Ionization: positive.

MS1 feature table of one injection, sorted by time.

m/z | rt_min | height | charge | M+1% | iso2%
165.993 | 6.17 | 4.1e0 | - | - | -
114.971 | 6.20 | 1.0e1 | - | - | -
558.166 | 6.22 | 1.7e1 | - | - | -
149.957 | 6.22 | 9.1e0 | - | - | -
236.941 | 6.22 | 7.1e0 | - | - | -
102.016 | 6.24 | 1.0e1 | - | - | -
130.013 | 6.24 | 9.1e0 | - | - | -
158.005 | 6.25 | 1.6e1 | - | - | -
149.960 | 6.25 | 1.3e1 | - | - | -
565.194 | 6.25 | 3.0e0 | - | - | -
982.985 | 6.27 | 4.1e0 | - | - | -
111.521 | 6.28 | 4.1e0 | - | - | -
154.994 | 6.29 | 1.2e1 | - | - | -
139.031 | 6.32 | 4.1e0 | - | - | -
111.984 | 6.33 | 1.9e1 | - | - | -
283.250 | 6.33 | 1.3e1 | - | - | -
143.956 | 6.33 | 1.3e1 | - | - | -
102.132 | 6.33 | 4.1e0 | - | - | -
124.961 | 6.33 | 4.1e0 | - | - | -
171.994 | 6.33 | 1.3e1 | - | - | -
437.304 | 6.33 | 8.1e0 | - | - | -
475.118 | 6.34 | 1.1e1 | - | - | -
158.001 | 6.35 | 2.0e1 | - | - | -
125.970 | 6.35 | 4.1e0 | - | - | -
115.967 | 6.36 | 2.1e1 | - | - | -
100.511 | 6.37 | 1.4e1 | - | - | -
806.700 | 6.37 | 7.4e0 | - | - | -
159.974 | 6.38 | 1.1e1 | - | - | -
114.969 | 6.38 | 7.1e0 | - | - | -
556.166 | 6.38 | 3.8e1 | - | - | -
177.059 | 6.38 | 2.7e1 | - | - | -
798.289 | 6.38 | 2.4e1 | - | - | -
845.213 | 6.38 | 3.0e0 | - | - | -
409.095 | 6.39 | 9.1e0 | - | - | -
111.526 | 6.39 | 9.1e0 | - | - | -
182.981 | 6.40 | 1.2e1 | - | - | -
110.021 | 6.41 | 2.0e1 | - | - | -
832.153 | 6.41 | 1.8e1 | 1 | 79 | -
139.990 | 6.41 | 1.0e1 | - | - | -
195.136 | 6.42 | 8.1e0 | - | - | -
124.963 | 6.43 | 3.0e0 | - | - | -
171.998 | 6.44 | 1.5e1 | - | - | -
184.985 | 6.44 | 8.1e0 | - | - | -
102.014 | 6.44 | 7.1e0 | - | - | -
115.969 | 6.44 | 1.4e1 | - | - | -
143.965 | 6.44 | 9.1e0 | - | - | -
186.964 | 6.46 | 3.9e1 | - | - | -
419.100 | 6.46 | 3.4e1 | - | - | -
153.019 | 6.46 | 3.0e0 | - | - | -
158.002 | 6.48 | 1.9e1 | - | - | -
102.095 | 6.48 | 5.1e0 | - | - | -
112.958 | 6.50 | 1.2e1 | - | - | -
169.983 | 6.52 | 1.5e1 | - | - | -
101.067 | 6.53 | 3.0e0 | - | - | -
158.007 | 6.55 | 1.8e1 | - | - | -
154.990 | 6.55 | 1.6e1 | - | - | -
100.508 | 6.55 | 1.3e1 | - | - | -
110.523 | 6.55 | 6.1e0 | - | - | -
1008.265 | 6.55 | 3.0e0 | - | - | -
160.973 | 6.55 | 2.0e0 | - | - | -
116.980 | 6.56 | 2.0e0 | - | - | -
1483.510 | 6.57 | 3.0e0 | - | - | -
112.522 | 6.58 | 6.8e0 | - | - | -
102.093 | 6.59 | 7.1e0 | - | - | -
102.519 | 6.60 | 3.0e0 | - | - | -
112.963 | 6.60 | 1.4e1 | - | - | -
258.904 | 6.61 | 6.3e0 | - | - | -
549.303 | 6.62 | 1.5e1 | - | - | -
212.169 | 6.63 | 5.1e0 | - | - | -
185.988 | 6.63 | 4.1e0 | - | - | -
115.969 | 6.66 | 1.7e1 | - | - | -
111.523 | 6.66 | 1.2e1 | - | - | -
165.982 | 6.66 | 7.1e0 | - | - | -
114.974 | 6.66 | 1.3e1 | - | - | -
112.517 | 6.67 | 8.1e0 | - | - | -
272.884 | 6.67 | 3.0e0 | - | - | -
241.889 | 6.68 | 1.3e1 | - | - | -
169.983 | 6.70 | 1.6e1 | - | - | -
115.966 | 6.70 | 1.3e1 | - | - | -
102.019 | 6.72 | 8.8e0 | - | - | -
124.964 | 6.72 | 2.0e0 | - | - | -
112.520 | 6.73 | 6.8e0 | - | - | -
259.900 | 6.73 | 4.1e0 | - | - | -
154.997 | 6.74 | 2.2e1 | - | - | -
143.961 | 6.74 | 1.0e1 | - | - | -
201.019 | 6.74 | 6.1e0 | - | - | -
125.989 | 6.76 | 6.1e0 | - | - | -
101.011 | 6.76 | 3.0e0 | - | - | -
408.814 | 6.76 | 2.0e0 | - | - | -
110.020 | 6.77 | 2.0e1 | - | - | -
139.990 | 6.77 | 1.0e1 | - | - | -
113.014 | 6.77 | 5.1e0 | - | - | -
112.983 | 6.78 | 5.1e0 | - | - | -
116.990 | 6.78 | 3.0e0 | - | - | -
158.007 | 6.80 | 1.9e1 | - | - | -
117.936 | 6.81 | 8.1e0 | - | - | -
110.526 | 6.81 | 4.1e0 | - | - | -
101.515 | 6.81 | 3.0e0 | - | - | -
153.123 | 6.84 | 4.1e0 | - | - | -
131.977 | 6.86 | 4.1e0 | - | - | -
